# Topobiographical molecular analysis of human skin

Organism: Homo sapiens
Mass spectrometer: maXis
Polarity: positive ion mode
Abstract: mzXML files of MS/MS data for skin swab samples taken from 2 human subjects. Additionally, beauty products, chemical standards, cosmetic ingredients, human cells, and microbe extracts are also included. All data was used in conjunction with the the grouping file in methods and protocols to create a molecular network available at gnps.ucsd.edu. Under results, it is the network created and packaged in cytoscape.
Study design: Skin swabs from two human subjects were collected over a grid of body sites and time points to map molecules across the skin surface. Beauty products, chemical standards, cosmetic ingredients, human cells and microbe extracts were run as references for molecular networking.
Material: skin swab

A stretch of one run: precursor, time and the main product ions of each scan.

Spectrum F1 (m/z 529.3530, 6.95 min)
123.042:69 221.111:147 235.090:72 252.196:75 267.153:72 271.155:114 287.201:69 289.890:81 298.143:69 314.218:72 315.158:72 327.243:132 328.201:90 329.214:114 363.247:84 365.262:72 397.271:397 398.274:289 404.739:81 439.275:102 440.278:132 453.303:123 454.298:75 455.303:123 456.319:78 464.098:84 468.236:78 476.277:75 497.335:90 503.839:75 509.401:160 511.431:75 526.326:132 527.340:180 527.433:96 529.346:999

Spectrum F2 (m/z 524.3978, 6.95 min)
95.086:111 103.049:93 105.069:149 107.089:131 109.098:83 113.131:86 123.082:152 123.116:83 125.098:152 133.101:118 142.022:93 143.083:104 143.106:111 153.130:93 159.102:176 162.110:93 173.136:90 185.081:86 192.125:86 203.169:93 209.153:214 221.168:86 227.163:118 255.232:104 263.190:90 271.262:104 273.175:200 317.727:97 327.205:114 443.333:999 444.336:384 445.334:200 471.350:93 509.406:266 510.416:190 521.343:169

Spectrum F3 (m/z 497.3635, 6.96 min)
97.066:151 111.121:145 137.095:195 139.071:145 143.145:145 147.075:151 158.108:138 211.134:132 211.210:132 213.152:132 222.987:132 225.222:157 226.208:138 247.164:145 252.203:145 267.166:233 270.165:151 270.239:145 270.900:170 273.178:339 275.205:189 276.158:138 285.173:534 286.178:145 303.183:999 304.189:220 380.325:145 380.805:151 382.296:138 441.802:138 463.389:138 477.323:145 479.360:214 480.425:182 494.302:163 495.354:779

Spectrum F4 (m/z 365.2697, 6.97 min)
107.087:44 111.044:40 119.074:40 126.981:42 127.111:49 129.072:51 130.998:74 137.132:44 140.986:68 145.102:42 150.980:91 151.115:51 169.004:42 176.060:42 184.987:44 185.011:40 201.148:118 220.166:40 251.045:221 252.054:46 273.054:44 285.137:93 300.144:55 303.146:139 317.173:70 319.152:68 321.156:166 322.276:42 323.149:70 326.160:91 328.268:57 339.168:124 344.172:103 363.252:46 363.291:63 365.266:999

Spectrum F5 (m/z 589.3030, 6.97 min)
103.074:38 109.986:41 113.976:52 131.987:40 142.007:66 142.938:89 239.082:121 251.177:40 269.093:40 279.095:43 279.212:37 279.821:38 282.128:152 299.138:41 301.146:66 303.184:51 342.169:45 362.796:58 381.304:63 448.298:38 462.322:40 469.353:63 470.357:49 481.293:37 510.439:48 528.344:67 544.358:37 546.357:150 547.361:80 549.353:49 551.359:157 560.385:37 567.387:71 569.377:104 570.372:37 589.299:999

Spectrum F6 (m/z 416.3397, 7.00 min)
105.070:41 125.093:41 188.129:999 189.132:164 190.133:41 206.138:219 207.138:55 211.209:47 212.007:41 214.152:49 234.113:45 271.231:43 276.241:45 286.282:59 298.048:47 299.178:43 323.212:43 349.240:49 390.999:41 398.325:130 398.413:45 414.273:45 416.338:288

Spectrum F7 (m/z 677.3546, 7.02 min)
121.096:37 135.043:39 147.078:41 147.116:37 151.037:61 154.991:45 203.196:48 221.114:41 225.106:47 239.087:61 240.082:39 257.813:58 273.143:43 283.113:63 288.163:39 289.204:39 301.193:50 305.167:45 309.285:39 322.158:75 367.142:54 371.239:48 396.196:58 422.293:69 449.204:39 469.308:39 557.402:121 558.408:88 559.406:73 573.396:101 575.413:71 576.414:52 577.413:47 671.731:43 675.469:88 677.351:999

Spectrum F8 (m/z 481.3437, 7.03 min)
93.048:84 95.088:71 139.053:78 142.993:74 151.044:71 151.073:81 175.098:84 208.032:108 209.010:84 210.025:74 210.121:95 211.148:71 223.062:179 224.065:159 225.054:78 239.136:78 249.994:81 255.224:71 266.998:71 281.048:105 283.033:95 283.174:118 299.059:142 302.073:74 318.174:84 322.148:74 336.262:78 339.207:74 368.266:81 371.092:135 374.091:78 446.135:81 465.379:142 479.222:115 479.298:172 481.345:999

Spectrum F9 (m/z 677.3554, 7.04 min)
128.953:57 135.119:37 142.938:69 158.076:37 163.142:39 192.095:37 199.099:40 227.097:39 239.083:62 243.027:39 245.146:47 266.111:40 287.152:51 287.195:42 297.286:56 310.287:46 323.176:51 353.227:42 366.144:61 366.186:42 371.229:42 372.233:37 397.290:52 397.718:37 409.236:39 435.339:37 447.280:37 485.331:37 557.403:381 558.406:125 577.418:42 597.423:88 674.482:56 675.385:46 675.460:66 677.352:999

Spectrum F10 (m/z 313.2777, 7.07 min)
95.086:447 97.100:605 105.033:683 105.068:552 107.046:526 109.102:578 111.042:578 123.120:473 131.084:578 150.134:552 163.150:526 173.136:526 181.156:578 183.125:526 191.187:500 209.182:552 235.243:500 239.236:578 266.208:578 275.257:578 296.286:447 297.254:999 311.166:526 311.257:342

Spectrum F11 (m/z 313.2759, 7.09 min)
96.087:48 97.102:53 105.037:63 123.116:63 127.077:61 129.087:48 135.045:66 137.133:40 143.102:58 145.100:43 148.092:48 149.061:93 151.110:50 161.093:88 179.178:48 229.039:71 239.238:139 240.243:88 255.097:55 257.250:76 258.250:50 275.257:73 276.264:76 277.265:40 280.247:50 297.277:40 311.165:81 311.259:83 313.273:999

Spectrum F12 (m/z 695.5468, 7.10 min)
149.011:66 157.042:75 166.101:72 184.012:72 209.088:75 219.085:63 248.071:75 272.214:63 281.243:108 282.257:63 283.150:60 288.177:75 309.169:90 315.272:63 337.273:72 337.327:60 344.223:66 349.240:90 350.262:60 353.266:188 356.263:72 359.140:60 359.253:90 359.747:66 363.243:72 365.139:120 365.267:999 366.269:242 367.176:60 382.794:75 441.174:63 533.383:63 556.288:75 556.560:84 596.365:111 693.421:135

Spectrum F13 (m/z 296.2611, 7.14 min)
95.086:107 97.064:120 107.087:74 110.107:113 111.084:95 111.117:181 115.075:172 116.081:74 121.102:233 123.116:172 125.096:218 135.117:169 137.133:184 139.112:380 149.132:181 153.127:405 154.132:83 157.122:264 158.133:116 163.146:156 167.143:208 168.147:101 177.166:165 181.159:211 195.174:83 196.178:77 205.196:77 215.189:77 219.211:999 220.213:159 237.221:821 238.223:447 253.217:135 255.233:104 257.243:159 279.229:116

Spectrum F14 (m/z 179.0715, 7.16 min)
89.038:68 91.052:56 103.055:66 118.042:102 133.065:230 161.060:999 162.062:164 163.065:73 179.068:48

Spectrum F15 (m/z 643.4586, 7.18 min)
104.970:57 139.990:52 140.998:59 146.093:64 147.046:54 151.996:61 155.016:66 165.968:73 173.992:52 179.101:73 189.993:54 196.014:61 199.006:54 199.030:52 212.053:54 264.194:64 267.150:59 291.188:80 307.135:87 308.139:144 311.214:68 313.177:770 313.279:132 314.180:257 315.189:85 329.192:61 340.148:54 353.266:999 354.268:318 355.279:99 365.288:61 438.277:61 562.369:269 563.374:87 598.372:73 641.426:106

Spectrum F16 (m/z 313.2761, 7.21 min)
92.029:40 104.059:50 105.033:90 105.074:46 106.073:42 107.087:48 109.101:92 113.096:42 115.068:59 118.077:136 121.102:40 123.080:42 123.115:42 133.107:42 135.044:232 146.071:117 149.060:77 153.140:46 159.140:63 161.097:373 162.097:80 177.052:122 211.174:40 219.203:46 243.157:46 257.241:46 271.225:71 293.178:59 297.240:44 311.164:999 313.273:522

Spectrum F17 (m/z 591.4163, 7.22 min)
105.070:42 141.112:55 157.103:61 175.109:66 279.242:42 301.213:890 302.215:227 304.261:243 305.263:63 313.176:113 319.227:62 320.227:51 369.296:52 411.362:999 412.364:364 413.364:71 429.373:180 430.375:43 568.429:50 591.421:139

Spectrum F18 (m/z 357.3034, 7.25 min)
93.072:55 95.083:50 97.066:69 105.032:50 109.101:143 111.082:88 111.111:48 116.073:65 117.052:53 121.103:53 123.114:45 135.116:127 136.124:48 137.135:45 138.138:57 149.137:48 153.126:55 163.077:198 163.150:53 165.166:57 177.166:84 200.181:53 214.198:65 247.241:220 248.254:96 265.252:748 267.262:60 283.263:93 299.212:53 301.279:48 308.109:50 339.288:457 340.292:86 341.294:53 355.260:999 357.307:50

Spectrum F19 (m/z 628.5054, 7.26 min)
124.085:39 133.086:160 135.096:33 144.079:38 146.092:70 167.182:36 177.112:103 179.125:35 188.096:36 221.136:63 222.143:45 235.118:39 243.158:36 256.041:42 265.161:60 283.261:103 285.274:56 285.859:33 286.281:38 292.836:33 295.691:33 298.174:39 329.303:56 353.221:43 384.235:35 396.482:42 415.249:75 435.373:35 458.798:35 481.267:45 523.419:35 560.277:33 611.474:433 612.477:256 613.477:88 628.499:999

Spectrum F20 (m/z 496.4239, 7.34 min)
133.086:180 177.112:53 197.228:70 239.150:45 239.242:43 265.163:52 283.178:304 283.264:95 284.180:91 285.277:132 329.303:74 347.315:54 413.322:899 414.327:711 415.328:171 479.394:999 480.398:231 481.399:130 496.420:281

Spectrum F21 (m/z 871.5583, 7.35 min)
435.304:43 515.264:999 516.267:288 517.264:100

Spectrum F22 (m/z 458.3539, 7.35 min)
95.088:59 109.069:50 109.097:52 117.067:50 129.069:55 135.112:62 142.124:50 155.004:52 159.112:57 206.146:76 207.123:50 221.123:50 257.200:50 267.186:64 271.224:59 271.247:64 277.150:52 300.200:55 305.226:50 311.260:204 312.198:52 312.257:97 313.272:59 317.292:50 321.221:59 350.162:55 378.369:55 382.274:126 395.248:50 396.360:78 423.311:123 441.384:114 454.291:50 455.311:85 456.355:55 458.354:999

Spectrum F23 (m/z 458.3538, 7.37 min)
93.073:178 105.072:150 107.087:186 109.063:164 135.085:136 135.117:171 141.003:150 141.088:136 171.120:157 177.170:143 187.098:350 188.123:143 189.090:143 197.073:150 206.168:150 207.171:157 209.114:143 219.103:171 232.161:150 233.189:193 245.111:178 261.227:143 265.168:143 311.261:357 325.241:157 336.155:157 339.214:164 367.290:143 383.363:164 419.324:143 423.317:221 425.383:143 439.363:250 455.306:236 455.377:150 458.355:999

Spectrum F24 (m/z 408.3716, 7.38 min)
133.086:320 134.094:78 141.107:78 151.103:69 162.105:69 169.022:62 177.113:104 177.167:62 195.123:571 195.158:69 196.128:98 197.132:75 197.228:134 201.124:65 206.046:69 241.257:59 251.046:75 252.048:62 259.088:72 280.104:62 281.119:62 285.285:55 286.290:75 317.214:65 319.202:65 347.326:65 348.315:72 365.205:101 367.196:55 369.221:62 391.342:999 392.342:483 393.352:46 405.768:72 406.269:121

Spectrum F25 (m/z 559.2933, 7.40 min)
123.121:16 125.935:21 131.084:16 135.123:25 142.937:75 151.038:17 164.078:17 166.096:18 169.123:20 221.076:15 228.970:15 233.180:15 245.223:15 265.081:18 265.107:15 267.131:15 270.213:15 291.232:15 303.226:28 305.153:20 330.852:16 365.190:28 391.287:18 411.306:23 440.342:22 452.213:15 455.338:37 456.339:26 471.218:15 480.425:40 481.268:18 525.406:17 556.349:16 557.381:15 557.443:17 559.290:999

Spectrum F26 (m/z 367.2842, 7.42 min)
91.047:83 105.066:68 109.104:68 153.032:68 155.021:75 177.019:72 196.018:93 199.035:93 209.116:79 217.034:79 220.034:97 231.041:68 239.245:79 255.249:68 272.184:75 283.176:68 309.272:97 323.158:86 324.323:75 325.178:47 347.344:79 365.135:729 365.262:72 367.279:999

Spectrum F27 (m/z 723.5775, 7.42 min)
183.107:84 188.104:66 199.125:69 221.141:205 233.083:66 243.148:113 251.080:69 256.840:75 274.182:69 290.317:72 295.718:81 316.845:75 323.845:75 324.228:81 334.151:69 337.112:113 356.718:81 367.282:531 368.290:208 369.286:95 373.915:87 378.295:90 379.282:999 379.332:110 380.286:309 381.282:150 450.308:72 488.930:104 495.112:81 549.431:69 577.313:69 622.112:69 709.504:87 711.442:78 720.902:72 721.319:87

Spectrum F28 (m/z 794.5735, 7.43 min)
95.086:35 121.100:41 173.152:47 183.206:30 221.144:45 227.162:35 231.197:36 232.205:32 258.033:35 265.168:35 272.148:30 283.123:32 283.264:137 284.267:51 295.215:38 317.072:33 344.198:33 390.252:33 439.235:30 505.340:35 506.337:35 526.536:38 539.817:35 557.377:32 558.283:30 563.376:38 621.415:32 643.225:33 719.227:30 774.576:30 781.525:45 782.533:30 790.625:86 791.621:151 792.480:38 794.569:999

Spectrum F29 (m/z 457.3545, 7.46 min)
107.084:59 111.042:54 115.071:44 131.082:47 138.135:49 142.127:59 151.098:59 161.097:47 175.146:49 188.130:260 193.188:47 206.141:70 215.133:72 219.206:47 221.135:49 221.224:54 228.994:47 263.245:47 273.028:77 283.265:61 285.185:47 311.256:140 319.114:61 320.252:47 323.240:47 353.309:51 361.329:49 378.346:51 381.273:47 397.257:47 415.187:59 422.313:54 423.307:91 423.372:47 455.316:101 457.349:999

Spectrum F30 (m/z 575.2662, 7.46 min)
109.025:89 121.040:68 123.042:72 125.977:72 133.086:133 147.112:68 154.101:78 177.115:72 179.117:72 208.134:75 219.082:68 221.156:89 228.146:78 254.075:72 308.144:75 309.279:170 310.285:72 325.208:109 327.209:82 338.204:75 343.217:99 355.180:75 422.759:85 436.323:72 479.280:85 479.395:303 480.412:95 485.393:75 496.417:249 497.418:205 537.985:85 560.357:72 573.252:150 573.302:78 573.350:116 575.259:999

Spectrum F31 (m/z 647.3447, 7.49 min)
99.025:42 105.030:52 124.087:67 131.005:46 137.137:48 141.110:75 142.942:71 174.124:52 177.130:48 210.118:42 221.080:46 237.992:69 239.087:54 270.109:50 286.218:44 319.198:57 321.153:46 326.214:63 335.227:44 335.293:48 337.171:65 367.260:46 371.183:44 397.259:44 459.369:44 468.374:46 483.365:117 501.401:48 527.389:86 528.405:63 529.391:46 543.383:44 598.297:44 643.435:50 645.339:101 647.343:999

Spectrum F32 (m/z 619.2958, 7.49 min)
105.029:75 107.085:75 109.065:65 135.047:65 150.968:72 159.137:79 176.887:75 177.092:160 182.999:72 197.017:72 209.059:79 241.063:79 265.210:65 307.195:102 310.203:72 319.264:65 325.202:118 340.169:69 366.266:82 369.160:79 379.209:72 443.257:75 538.294:79 540.446:246 541.449:134 548.783:85 575.461:82 578.415:75 599.267:72 612.943:69 616.334:69 617.287:206 617.385:79 617.424:151 617.793:82 619.288:999

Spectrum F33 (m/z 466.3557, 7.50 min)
95.050:42 107.066:44 123.040:40 133.084:90 146.069:44 167.058:48 168.914:44 183.115:48 183.174:42 225.983:42 227.157:42 229.193:44 233.171:50 239.144:69 251.089:55 259.959:59 315.280:42 321.146:40 325.210:86 335.167:69 336.167:78 343.210:40 347.151:40 383.318:36 384.215:71 389.083:46 412.302:40 421.348:109 422.368:59 427.341:38 428.361:57 449.365:44 463.314:34 464.184:48 464.313:101 466.350:999

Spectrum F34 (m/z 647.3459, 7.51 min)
91.055:10 98.072:9 107.007:11 133.084:18 142.937:21 177.114:10 193.051:15 195.064:16 199.122:14 230.151:10 232.125:12 239.085:42 264.838:12 265.099:51 265.158:11 283.112:13 285.120:15 287.145:25 307.198:12 321.238:11 347.254:14 367.284:16 375.200:11 427.859:10 473.336:13 483.355:11 523.363:14 527.392:161 528.390:40 529.399:11 543.387:28 567.375:27 629.428:11 645.349:20 645.397:13 647.341:999

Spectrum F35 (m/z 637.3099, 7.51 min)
95.084:48 117.072:51 117.089:67 120.092:53 147.116:129 151.012:48 155.095:55 159.074:53 164.104:53 177.113:106 187.013:55 193.025:48 197.132:51 212.140:69 239.046:110 260.991:55 281.247:51 283.269:51 294.229:62 337.025:507 338.026:76 358.263:51 393.086:115 415.323:51 501.370:99 502.381:60 561.382:53 581.244:287 582.249:76 583.242:71 590.399:60 598.440:51 634.464:60 635.378:67 635.428:57 637.303:999

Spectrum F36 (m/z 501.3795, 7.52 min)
109.098:69 135.045:55 141.171:66 145.050:66 146.096:63 219.129:63 230.054:55 231.202:55 249.193:60 253.125:72 257.257:57 283.176:55 309.279:138 317.823:57 331.221:49 339.285:52 371.244:69 382.272:46 383.285:109 416.223:72 438.443:60 439.339:66 465.328:75 469.373:57 481.344:49 481.389:63 483.170:66 498.365:250 499.275:63 499.371:218 499.448:60 501.376:999

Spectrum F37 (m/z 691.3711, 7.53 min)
142.939:15 151.032:24 195.059:46 211.114:16 219.206:15 221.138:15 239.085:39 265.105:20 283.111:38 303.241:15 309.129:22 311.247:15 319.164:19 324.267:15 327.141:22 365.140:19 391.277:17 397.176:14 435.303:20 449.279:15 523.373:16 527.398:14 571.419:328 572.421:193 573.426:24 573.522:16 587.411:20 589.430:52 590.427:37 591.436:49 596.494:14 603.313:14 670.670:14 681.490:14 688.527:14 691.367:999

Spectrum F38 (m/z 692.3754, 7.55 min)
131.005:35 142.938:80 177.117:44 195.061:68 239.087:63 243.120:52 265.103:26 283.112:41 285.070:25 287.152:25 309.127:51 310.129:29 347.257:27 375.204:33 391.279:47 395.312:33 435.308:26 440.336:30 479.321:30 483.362:29 527.386:44 571.281:32 571.418:576 572.424:203 573.432:63 587.413:46 591.435:26 592.436:27 611.419:61 611.472:44 681.984:42 683.961:35 689.490:51 689.979:70 690.501:32 692.370:999

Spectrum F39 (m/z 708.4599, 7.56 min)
133.984:59 157.090:67 166.091:64 187.135:51 210.109:51 215.040:53 221.135:53 227.202:51 231.060:64 246.193:53 277.713:75 283.260:48 309.185:51 319.217:43 320.174:56 337.101:56 365.121:45 366.266:59 399.346:51 434.763:53 463.170:51 506.350:56 519.389:53 577.609:51 611.467:155 612.490:115 614.488:64 628.499:999 629.499:289 630.501:51 632.810:75 633.456:200 695.926:56 700.813:51 702.984:91 706.479:48

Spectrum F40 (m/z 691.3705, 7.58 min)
123.075:17 133.085:51 160.132:18 175.100:18 177.112:41 221.137:24 224.152:18 239.085:39 253.129:18 265.097:35 265.169:19 267.833:18 300.241:18 309.293:18 315.198:19 464.270:18 527.391:18 567.367:23 568.855:30 571.417:167 572.422:56 573.421:29 587.415:28 590.431:44 591.439:25 611.464:65 612.477:35 631.010:22 659.998:18 675.464:19 680.969:26 682.474:25 686.450:19 688.536:25 689.490:44 691.366:999
